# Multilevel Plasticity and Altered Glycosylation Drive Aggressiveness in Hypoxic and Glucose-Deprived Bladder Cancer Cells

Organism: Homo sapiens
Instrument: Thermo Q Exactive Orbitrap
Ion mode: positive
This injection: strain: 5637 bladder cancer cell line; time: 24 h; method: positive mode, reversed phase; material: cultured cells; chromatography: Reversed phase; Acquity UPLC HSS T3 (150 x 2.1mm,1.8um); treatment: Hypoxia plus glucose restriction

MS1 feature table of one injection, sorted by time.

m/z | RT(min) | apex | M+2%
408.3080 | 10.76 | 2.5e5 | -
271.1877 | 10.76 | 2.4e5 | -
170.1539 | 10.76 | 1.5e5 | -
245.1358 | 10.76 | 1.4e5 | -
492.4564 | 10.76 | 1.3e5 | -
490.4407 | 10.76 | 1.3e5 | -
476.4251 | 10.76 | 1.2e5 | -
190.1590 | 10.76 | 1.2e5 | -
214.1800 | 10.76 | 1.2e5 | -
168.1244 | 10.76 | 1.1e5 | -
156.1383 | 10.76 | 9.2e4 | -
178.1590 | 10.76 | 7.3e4 | -
500.4253 | 10.76 | 7.2e4 | -
151.0368 | 10.76 | 6.7e4 | -
174.1198 | 10.76 | 6.6e4 | -
154.1227 | 10.76 | 6.3e4 | -
216.1746 | 10.76 | 6.1e4 | -
131.0687 | 10.76 | 5.8e4 | -
161.1323 | 10.76 | 5.7e4 | -
125.0599 | 10.76 | 5.5e4 | -
135.1172 | 10.76 | 5.5e4 | -
166.0486 | 10.76 | 5.3e4 | -
649.5356 | 10.76 | 5.3e4 | -
129.0911 | 10.76 | 4.7e4 | -
456.4564 | 10.79 | 8.1e4 | -
524.4945 | 10.79 | 6.9e4 | -
105.0703 | 10.79 | 6.1e4 | -
792.5867 | 10.79 | 4.6e4 | -
137.0186 | 10.81 | 2.5e5 | -
136.0035 | 10.81 | 2.5e5 | -
123.0918 | 10.81 | 1.8e5 | -
484.4876 | 10.81 | 1.7e5 | -
521.5285 | 10.81 | 5.9e4 | -
256.2633 | 10.83 | 1.9e5 | -
313.2734 | 10.83 | 1.5e5 | -
909.2343 | 10.83 | 6.5e4 | -
330.3000 | 10.83 | 6.3e4 | -
150.0311 | 10.83 | 5.4e4 | -
311.2940 | 10.83 | 5.0e4 | -
518.4720 | 10.85 | 1.1e5 | -
